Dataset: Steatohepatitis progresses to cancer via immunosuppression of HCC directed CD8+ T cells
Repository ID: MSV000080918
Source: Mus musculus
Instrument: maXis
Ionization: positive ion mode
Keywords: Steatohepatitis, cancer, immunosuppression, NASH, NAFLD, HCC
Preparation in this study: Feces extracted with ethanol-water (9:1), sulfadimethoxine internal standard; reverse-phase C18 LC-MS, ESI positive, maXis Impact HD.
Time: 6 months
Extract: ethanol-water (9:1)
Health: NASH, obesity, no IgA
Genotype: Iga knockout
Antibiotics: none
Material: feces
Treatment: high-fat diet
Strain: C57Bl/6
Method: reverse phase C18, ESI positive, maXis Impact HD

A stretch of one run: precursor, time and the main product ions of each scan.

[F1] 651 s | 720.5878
{"moz": [82.072, 184.074, 185.077, 186.073, 313.264, 325.287, 366.136, 519.500, 603.518, 717.484, 717.522, 718.523, 718.570, 720.594], "height": [30, 999, 41, 37, 30, 34, 37, 34, 35, 37, 34, 32, 63, 514]}

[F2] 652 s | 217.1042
{"moz": [135.926, 162.090, 171.084, 174.958, 175.088, 194.958, 205.026, 217.105], "height": [129, 109, 59, 82, 125, 101, 94, 999]}

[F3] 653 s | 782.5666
{"moz": [121.101, 146.980, 184.073, 480.277, 577.517, 578.524, 599.501, 601.513, 641.602, 723.486, 725.492, 779.510, 780.528, 782.570], "height": [33, 205, 999, 51, 84, 27, 102, 28, 44, 93, 33, 35, 27, 877]}

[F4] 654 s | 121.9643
{"moz": [109.515, 121.965], "height": [44, 999]}

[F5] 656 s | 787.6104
{"moz": [124.999, 146.981, 184.073, 185.078, 783.576, 784.571, 785.622, 787.609], "height": [41, 43, 999, 75, 42, 40, 24, 119]}

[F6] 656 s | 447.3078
{"moz": [120.078, 133.932, 158.969, 167.014, 187.167, 337.281, 369.356, 380.871, 389.306, 390.733, 399.435, 427.305, 428.353, 447.309], "height": [102, 77, 83, 83, 133, 139, 102, 99, 99, 114, 92, 96, 77, 999]}

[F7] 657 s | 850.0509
{"moz": [184.069, 186.077, 195.002, 245.940, 355.240, 359.951, 431.935, 478.318, 588.540, 808.006, 809.003, 846.519, 847.521, 850.043], "height": [173, 191, 144, 245, 155, 173, 141, 198, 151, 999, 270, 191, 148, 534]}

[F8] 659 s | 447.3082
{"moz": [119.083, 121.099, 136.933, 165.079, 181.025, 184.049, 243.966, 322.999, 417.863, 427.324, 427.986, 429.376, 445.322, 447.305], "height": [88, 69, 69, 69, 79, 82, 69, 69, 72, 85, 113, 95, 129, 999]}

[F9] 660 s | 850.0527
{"moz": [148.003, 184.076, 204.086, 236.238, 356.262, 504.362, 606.435, 723.475, 746.850, 807.998, 809.017, 810.001, 846.064, 850.052], "height": [146, 144, 133, 170, 91, 149, 107, 133, 101, 999, 304, 128, 109, 338]}

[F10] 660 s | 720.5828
{"moz": [86.093, 124.999, 184.073, 185.074, 240.989, 263.062, 296.904, 367.169, 376.890, 504.723, 578.334, 717.444, 717.526, 718.587], "height": [25, 38, 999, 153, 31, 25, 26, 26, 25, 31, 35, 26, 57, 52]}

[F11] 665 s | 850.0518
{"moz": [184.071, 204.087, 245.935, 297.249, 298.912, 336.086, 447.219, 543.948, 675.994, 806.605, 807.998, 809.007, 848.511, 850.047], "height": [132, 89, 124, 92, 98, 98, 92, 121, 104, 104, 999, 130, 112, 530]}

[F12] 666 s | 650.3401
{"moz": [138.053, 159.989, 168.063, 186.073, 204.085, 238.986, 252.264, 264.268, 265.271, 278.993, 282.280, 366.141, 536.509, 650.339], "height": [190, 98, 167, 212, 304, 94, 145, 999, 212, 131, 228, 430, 98, 687]}

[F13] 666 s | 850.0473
{"moz": [184.069, 247.936, 267.186, 313.270, 543.965, 675.989, 685.912, 696.440, 807.935, 808.001, 809.010, 846.533, 846.614, 850.047], "height": [305, 118, 80, 99, 111, 90, 90, 83, 130, 999, 118, 102, 95, 192]}

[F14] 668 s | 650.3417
{"moz": [95.082, 138.053, 144.064, 186.075, 204.086, 252.267, 264.269, 265.275, 279.004, 282.285, 366.136, 422.061, 630.620, 650.342], "height": [247, 340, 553, 406, 440, 465, 968, 281, 228, 381, 621, 231, 587, 999]}

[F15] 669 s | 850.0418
{"moz": [82.080, 138.054, 184.077, 186.077, 204.084, 235.807, 342.945, 387.840, 650.344, 807.943, 808.004, 809.007, 848.530, 850.050], "height": [158, 148, 278, 144, 206, 141, 127, 117, 117, 148, 999, 237, 144, 460]}

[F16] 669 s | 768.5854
{"moz": [146.979, 184.073, 264.273, 288.195, 373.248, 563.539, 597.347, 709.519, 710.510, 723.453, 724.423, 765.487, 766.549, 768.581], "height": [83, 821, 62, 58, 64, 164, 85, 346, 153, 77, 75, 104, 70, 999]}

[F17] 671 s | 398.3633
{"moz": [86.078, 86.094, 95.068, 132.100, 133.105, 135.007, 156.996, 176.968, 226.877, 315.017, 370.215, 370.241, 380.349, 398.365], "height": [131, 755, 113, 999, 273, 124, 102, 102, 117, 131, 98, 120, 135, 747]}

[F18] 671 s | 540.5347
{"moz": [189.162, 240.271, 254.281, 282.282, 300.290, 310.304, 318.219, 331.213, 367.382, 490.368, 537.531, 538.524, 538.595, 540.538], "height": [52, 146, 50, 139, 291, 56, 56, 59, 63, 52, 111, 85, 61, 999]}

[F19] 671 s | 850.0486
{"moz": [184.073, 315.986, 395.373, 518.191, 543.959, 616.513, 675.999, 696.020, 807.995, 809.003, 810.008, 835.812, 847.577, 850.050], "height": [94, 94, 79, 68, 70, 85, 90, 70, 999, 94, 75, 87, 173, 265]}

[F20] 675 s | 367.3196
{"moz": [115.103, 131.002, 149.126, 179.102, 209.134, 322.313, 327.713, 328.214, 343.723, 347.270, 347.304, 365.195, 365.306, 367.320], "height": [71, 99, 65, 99, 71, 68, 81, 102, 71, 68, 68, 87, 68, 999]}

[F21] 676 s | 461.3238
{"moz": [120.079, 151.142, 166.086, 189.006, 210.095, 229.076, 237.118, 357.130, 359.347, 429.344, 459.365, 459.404, 459.490, 461.325], "height": [74, 30, 36, 30, 35, 35, 31, 37, 31, 31, 127, 43, 31, 999]}

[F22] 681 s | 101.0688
{"moz": [88.001, 101.071], "height": [38, 999]}

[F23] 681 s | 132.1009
{"moz": [86.095, 87.097, 88.003, 97.008, 107.029, 111.020, 115.965, 120.026, 121.020, 121.964, 123.963, 124.969, 132.101], "height": [791, 126, 78, 63, 70, 126, 46, 124, 54, 999, 128, 37, 986]}

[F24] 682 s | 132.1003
{"moz": [86.095, 88.005, 97.008, 99.105, 108.031, 111.021, 115.963, 117.996, 121.965, 132.099], "height": [659, 90, 149, 31, 45, 61, 106, 24, 999, 693]}

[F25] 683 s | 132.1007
{"moz": [85.957, 86.093, 87.079, 87.098, 97.008, 103.957, 107.010, 111.016, 120.025, 121.930, 121.964, 122.965, 123.962, 132.101], "height": [57, 627, 44, 42, 71, 32, 42, 44, 63, 51, 679, 30, 120, 999]}

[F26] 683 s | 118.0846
{"moz": [76.931, 118.084], "height": [56, 999]}

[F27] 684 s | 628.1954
{"moz": [223.063, 225.045, 281.050, 285.013, 297.081, 299.062, 300.064, 355.070, 371.102, 372.103, 373.099, 445.115, 446.133, 628.194], "height": [367, 146, 116, 243, 107, 241, 159, 267, 999, 202, 96, 273, 95, 102]}

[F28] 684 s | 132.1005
{"moz": [86.094, 87.097, 106.015, 106.945, 110.015, 111.020, 112.018, 113.012, 115.958, 118.967, 121.963, 123.960, 126.967, 132.099], "height": [784, 146, 104, 47, 67, 136, 79, 64, 42, 84, 999, 57, 77, 848]}

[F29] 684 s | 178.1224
{"moz": [91.052, 96.077, 98.958, 119.047, 133.077, 135.923, 137.020, 153.938, 171.944, 178.124], "height": [92, 71, 105, 89, 63, 60, 52, 52, 52, 999]}

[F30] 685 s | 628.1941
{"moz": [223.063, 225.043, 281.049, 285.010, 297.085, 299.062, 355.068, 356.070, 359.029, 371.102, 372.103, 373.096, 445.121, 446.117], "height": [288, 216, 141, 138, 197, 297, 520, 146, 133, 999, 460, 246, 338, 141]}

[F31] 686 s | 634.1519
{"moz": [187.154, 207.032, 225.059, 227.037, 302.066, 331.336, 361.026, 372.105, 373.097, 374.097, 394.240, 447.128, 631.449, 634.152], "height": [69, 116, 106, 93, 84, 77, 69, 114, 86, 105, 75, 73, 108, 999]}

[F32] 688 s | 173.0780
{"moz": [86.056, 130.060, 150.940, 151.939, 155.975, 173.076], "height": [72, 220, 102, 121, 98, 999]}

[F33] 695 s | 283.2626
{"moz": [83.083, 97.098, 121.099, 123.115, 127.117, 135.118, 153.126, 200.186, 219.212, 237.223, 261.891, 262.899, 279.913, 283.265], "height": [271, 294, 276, 181, 199, 190, 217, 158, 642, 592, 244, 194, 163, 999]}

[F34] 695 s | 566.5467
{"moz": [124.119, 185.094, 264.271, 265.270, 282.277, 283.260, 300.290, 503.494, 527.487, 547.458, 548.561, 549.555, 564.424, 566.553], "height": [72, 70, 283, 114, 196, 101, 233, 70, 72, 76, 76, 68, 93, 999]}

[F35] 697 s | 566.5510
{"moz": [89.058, 138.059, 188.202, 253.948, 264.268, 282.280, 283.282, 300.289, 398.271, 548.541, 563.343, 564.280, 564.347, 566.543], "height": [130, 112, 119, 105, 154, 245, 154, 480, 105, 151, 386, 112, 140, 999]}

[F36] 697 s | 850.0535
{"moz": [173.997, 184.071, 189.111, 252.126, 351.170, 439.352, 543.959, 579.364, 675.976, 782.559, 807.997, 809.013, 847.566, 850.048], "height": [100, 215, 121, 112, 121, 115, 106, 103, 164, 136, 999, 176, 127, 424]}

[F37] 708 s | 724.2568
{"moz": [184.073, 417.111, 667.200, 668.203, 669.198, 683.233, 684.234, 685.232, 685.435, 686.233, 686.439, 720.589, 721.592, 724.257], "height": [343, 44, 123, 48, 69, 999, 383, 318, 445, 104, 228, 95, 85, 310]}

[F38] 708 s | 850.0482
{"moz": [85.037, 184.072, 185.082, 245.935, 335.027, 339.944, 345.189, 412.787, 675.991, 807.916, 808.003, 809.015, 847.566, 850.044], "height": [92, 533, 86, 121, 94, 180, 100, 97, 240, 197, 999, 253, 151, 530]}

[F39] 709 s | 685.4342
{"moz": [133.102, 195.138, 223.151, 264.268, 305.069, 497.529, 643.220, 643.294, 644.266, 644.308, 645.285, 683.393, 683.530, 685.439], "height": [20, 18, 17, 21, 19, 18, 18, 252, 18, 97, 19, 19, 29, 999]}

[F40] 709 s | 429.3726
{"moz": [79.052, 131.085, 149.096, 152.071, 165.128, 183.117, 308.975, 313.267, 322.283, 398.234, 417.288, 419.278, 427.305, 429.375], "height": [44, 43, 54, 66, 58, 42, 44, 42, 46, 42, 53, 53, 107, 999]}

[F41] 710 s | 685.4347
{"moz": [157.108, 184.075, 384.150, 617.527, 642.846, 643.290, 644.290, 644.341, 653.500, 663.758, 665.456, 682.580, 683.538, 685.437], "height": [20, 16, 20, 18, 17, 203, 46, 18, 19, 24, 17, 16, 42, 999]}

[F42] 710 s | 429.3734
{"moz": [133.108, 172.029, 184.073, 185.075, 197.011, 253.203, 270.006, 328.190, 393.369, 411.356, 412.371, 427.291, 427.320, 429.374], "height": [75, 60, 55, 66, 58, 79, 56, 70, 87, 62, 98, 66, 107, 999]}

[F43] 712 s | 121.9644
{"moz": [108.934, 121.964], "height": [38, 999]}

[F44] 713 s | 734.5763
{"moz": [124.998, 184.072, 264.268, 265.254, 282.278, 300.290, 536.505, 554.513, 555.516, 572.526, 573.528, 574.536, 732.557, 734.567], "height": [54, 559, 124, 59, 195, 92, 57, 413, 150, 999, 301, 77, 65, 251]}

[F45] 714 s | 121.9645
{"moz": [80.050, 92.055, 111.040, 115.981, 121.964], "height": [25, 25, 19, 19, 999]}

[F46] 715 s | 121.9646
{"moz": [91.504, 121.964], "height": [25, 999]}

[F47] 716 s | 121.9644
{"moz": [103.956, 121.965], "height": [35, 999]}

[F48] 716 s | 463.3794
{"moz": [97.098, 125.049, 139.075, 203.149, 249.190, 319.304, 347.336, 385.352, 427.364, 445.367, 446.084, 452.011, 453.814, 463.379], "height": [107, 48, 205, 59, 54, 84, 54, 74, 61, 240, 51, 59, 50, 999]}

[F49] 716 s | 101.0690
{"moz": [98.008, 98.097, 101.069], "height": [68, 55, 999]}

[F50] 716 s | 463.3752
{"moz": [89.061, 139.053, 139.077, 156.114, 177.085, 244.215, 301.278, 347.326, 397.693, 419.378, 440.318, 445.339, 445.375, 463.379], "height": [59, 55, 156, 92, 146, 57, 68, 112, 55, 76, 57, 55, 236, 999]}

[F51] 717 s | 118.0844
{"moz": [76.033, 76.929, 98.936, 105.933, 105.951, 118.083], "height": [60, 167, 53, 110, 84, 999]}

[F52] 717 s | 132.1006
{"moz": [86.093, 88.005, 90.050, 100.013, 111.020, 112.016, 115.962, 120.023, 121.941, 121.965, 122.026, 122.967, 123.962, 132.102], "height": [462, 48, 39, 56, 82, 44, 28, 61, 39, 999, 35, 30, 104, 307]}

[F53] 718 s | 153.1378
{"moz": [100.995, 106.049, 112.066, 125.079, 153.140], "height": [76, 39, 39, 41, 999]}

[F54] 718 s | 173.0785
{"moz": [87.043, 113.063, 130.059, 131.080, 173.078], "height": [89, 79, 95, 89, 999]}

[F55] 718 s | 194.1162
{"moz": [107.049, 116.947, 124.085, 134.069, 135.042, 135.069, 151.052, 152.119, 171.950, 194.118], "height": [84, 44, 84, 113, 150, 80, 84, 69, 95, 999]}

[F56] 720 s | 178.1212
{"moz": [91.049, 119.048, 121.065, 153.931, 178.123], "height": [67, 122, 108, 98, 999]}

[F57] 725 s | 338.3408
{"moz": [100.073, 121.097, 138.905, 163.145, 183.085, 214.086, 241.233, 297.688, 301.149, 311.196, 322.315, 336.165, 336.319, 338.337], "height": [233, 90, 94, 130, 130, 125, 99, 107, 139, 103, 112, 90, 107, 999]}

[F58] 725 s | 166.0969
{"moz": [83.083, 108.995, 118.966, 120.080, 124.084, 148.084, 148.113, 149.983, 151.003, 166.099], "height": [90, 55, 77, 64, 190, 58, 84, 77, 71, 999]}

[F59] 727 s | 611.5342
{"moz": [115.085, 123.116, 184.074, 237.223, 308.854, 351.304, 352.278, 357.314, 369.309, 370.313, 425.408, 609.340, 609.496, 611.538], "height": [323, 76, 97, 95, 52, 185, 77, 52, 160, 51, 51, 185, 77, 999]}

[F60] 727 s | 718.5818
{"moz": [184.073, 265.255, 282.283, 299.259, 300.288, 318.304, 520.503, 538.520, 539.526, 556.530, 557.528, 558.540, 715.395, 715.500], "height": [452, 51, 109, 80, 122, 77, 45, 220, 87, 999, 257, 86, 69, 48]}

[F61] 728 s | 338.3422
{"moz": [83.084, 103.072, 149.127, 164.148, 185.006, 193.079, 195.174, 211.987, 212.196, 243.129, 317.176, 321.268, 336.329, 338.338], "height": [114, 173, 103, 100, 107, 103, 111, 100, 103, 107, 144, 118, 114, 999]}

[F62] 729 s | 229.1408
{"moz": [87.043, 119.973, 142.993, 146.951, 149.067, 163.082, 163.966, 165.965, 172.088, 185.056, 195.080, 205.931, 211.124, 229.139], "height": [100, 104, 227, 118, 114, 168, 54, 177, 154, 77, 127, 91, 82, 999]}

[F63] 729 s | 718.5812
{"moz": [184.073, 204.085, 264.266, 270.282, 282.278, 300.291, 538.520, 539.522, 556.530, 557.533, 577.523, 715.396, 716.579, 718.585], "height": [917, 95, 202, 107, 197, 497, 521, 166, 999, 592, 115, 164, 139, 224]}

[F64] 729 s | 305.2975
{"moz": [91.051, 116.141, 212.155, 219.210, 238.902, 245.172, 247.124, 260.131, 263.917, 280.975, 286.075, 293.076, 303.231, 305.295], "height": [153, 67, 120, 61, 67, 86, 74, 64, 92, 58, 89, 67, 80, 999]}

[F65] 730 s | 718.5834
{"moz": [184.073, 264.268, 282.277, 300.298, 318.307, 538.522, 539.524, 540.512, 556.529, 557.534, 607.388, 714.905, 715.404, 715.537], "height": [714, 151, 129, 78, 58, 285, 101, 72, 999, 206, 59, 71, 114, 77]}

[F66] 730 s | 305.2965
{"moz": [90.978, 110.080, 122.082, 132.986, 161.007, 166.086, 212.242, 239.975, 249.141, 290.265, 305.299], "height": [113, 57, 70, 46, 43, 70, 175, 81, 81, 57, 999]}

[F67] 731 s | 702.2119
{"moz": [167.054, 184.070, 223.063, 225.046, 285.010, 299.061, 300.064, 355.072, 359.025, 371.099, 445.113, 446.120, 700.484, 702.214], "height": [248, 184, 557, 485, 456, 475, 227, 365, 175, 999, 363, 299, 194, 196]}

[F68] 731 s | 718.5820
{"moz": [184.074, 185.075, 256.258, 282.288, 284.300, 289.191, 300.293, 538.520, 539.526, 556.532, 557.526, 577.532, 715.484, 718.575], "height": [999, 110, 77, 185, 69, 83, 116, 351, 217, 912, 288, 72, 87, 196]}

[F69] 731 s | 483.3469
{"moz": [86.092, 130.974, 217.046, 253.156, 313.271, 365.235, 371.149, 432.715, 437.334, 438.299, 481.166, 481.237, 481.373, 483.349], "height": [129, 129, 302, 133, 151, 124, 133, 115, 146, 160, 111, 129, 271, 999]}

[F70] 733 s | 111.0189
{"moz": [78.995, 85.062, 88.001, 89.004, 91.003, 97.008, 98.006, 100.013, 101.009, 105.863, 106.014, 107.013], "height": [237, 215, 910, 414, 81, 999, 377, 163, 178, 96, 215, 252]}

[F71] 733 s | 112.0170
{"moz": [79.994, 88.002, 89.000, 89.997, 91.006, 97.008, 97.948, 98.006, 99.006, 99.852, 100.012, 106.015, 107.019, 109.015], "height": [272, 216, 959, 456, 232, 999, 168, 671, 368, 208, 999, 392, 264, 767]}

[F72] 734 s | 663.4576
{"moz": [251.048, 363.173, 383.141, 439.201, 495.272, 496.272, 551.330, 552.335, 553.329, 607.389, 660.508, 661.494, 661.516, 663.456], "height": [185, 135, 540, 395, 713, 239, 498, 225, 178, 448, 178, 151, 175, 999]}

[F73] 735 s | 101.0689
{"moz": [98.007, 101.069], "height": [200, 999]}

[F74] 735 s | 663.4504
{"moz": [327.078, 383.157, 439.196, 440.207, 495.264, 497.286, 551.324, 552.334, 607.391, 608.384, 646.617, 661.454, 661.572, 663.456], "height": [174, 187, 299, 139, 510, 158, 326, 238, 489, 136, 147, 139, 206, 999]}

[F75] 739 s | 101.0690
{"moz": [100.945, 101.070], "height": [56, 999]}

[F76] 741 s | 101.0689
{"moz": [98.006, 101.069], "height": [128, 999]}

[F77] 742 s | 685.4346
{"moz": [147.082, 155.013, 339.286, 340.315, 375.224, 376.223, 547.467, 548.500, 602.113, 625.431, 666.425, 682.551, 683.354, 685.436], "height": [39, 37, 52, 37, 37, 55, 80, 35, 44, 36, 39, 64, 39, 999]}

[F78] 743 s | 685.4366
{"moz": [152.110, 166.128, 176.992, 270.276, 325.169, 349.195, 641.477, 665.461, 682.544, 682.630, 682.670, 683.513, 683.554, 685.438], "height": [33, 36, 31, 33, 31, 33, 40, 32, 51, 40, 56, 38, 43, 999]}

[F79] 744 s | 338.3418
{"moz": [151.145, 163.150, 170.152, 170.187, 183.087, 187.108, 197.098, 214.216, 217.149, 298.213, 303.278, 321.341, 333.122, 338.345], "height": [174, 160, 142, 137, 151, 133, 151, 197, 156, 137, 124, 188, 133, 999]}

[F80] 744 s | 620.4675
{"moz": [257.212, 258.215, 364.260, 380.226, 457.299, 479.443, 571.506, 617.407, 617.480, 617.544, 618.466, 618.516, 618.556, 620.458], "height": [999, 706, 759, 222, 194, 321, 308, 188, 305, 450, 204, 284, 247, 527]}

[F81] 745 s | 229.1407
{"moz": [141.984, 148.093, 149.070, 169.109, 184.986, 229.138], "height": [83, 128, 98, 166, 57, 999]}

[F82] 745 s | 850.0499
{"moz": [157.121, 184.072, 277.217, 329.977, 389.236, 396.294, 519.297, 534.226, 583.981, 604.061, 807.998, 809.010, 847.546, 850.045], "height": [128, 314, 118, 131, 115, 128, 151, 105, 118, 124, 999, 298, 134, 347]}

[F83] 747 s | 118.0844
{"moz": [76.931, 98.951, 118.086], "height": [78, 100, 999]}

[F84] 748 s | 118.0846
{"moz": [76.930, 94.941, 98.948, 100.033, 101.056, 118.085], "height": [119, 51, 105, 63, 112, 999]}

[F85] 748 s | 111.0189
{"moz": [79.994, 83.995, 88.000, 91.006, 97.007, 100.011, 101.009, 106.012, 108.869, 108.907], "height": [80, 108, 311, 70, 999, 157, 189, 87, 45, 126]}

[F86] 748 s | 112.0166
{"moz": [79.994, 88.006, 88.999, 97.009, 98.004, 100.010, 102.955, 104.951, 106.013, 107.011, 109.014, 109.968], "height": [99, 158, 139, 999, 470, 514, 139, 119, 599, 139, 114, 64]}

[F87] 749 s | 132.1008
{"moz": [86.094, 88.000, 100.014, 111.017, 116.069, 121.023, 121.964, 122.972, 123.963, 132.101], "height": [305, 36, 37, 58, 29, 36, 999, 26, 184, 419]}

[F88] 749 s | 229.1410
{"moz": [86.096, 107.061, 120.982, 123.066, 147.085, 148.088, 163.962, 184.040, 184.886, 186.986, 189.016, 214.136, 229.141], "height": [64, 52, 64, 81, 83, 40, 57, 69, 52, 69, 33, 43, 999]}

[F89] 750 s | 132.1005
{"moz": [86.093, 88.003, 98.004, 111.028, 115.964, 121.932, 121.964, 122.968, 123.961, 124.054, 132.100], "height": [316, 37, 37, 54, 34, 29, 999, 94, 356, 25, 445]}

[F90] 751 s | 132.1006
{"moz": [86.093, 87.099, 100.951, 109.017, 111.017, 115.959, 120.022, 121.965, 122.971, 123.962, 132.101], "height": [425, 34, 37, 30, 129, 27, 32, 999, 33, 91, 250]}

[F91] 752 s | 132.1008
{"moz": [86.095, 87.999, 97.006, 99.002, 111.022, 112.015, 115.964, 116.025, 120.023, 121.023, 121.964, 122.959, 123.963, 132.100], "height": [320, 21, 23, 23, 23, 61, 46, 21, 28, 21, 999, 41, 149, 578]}
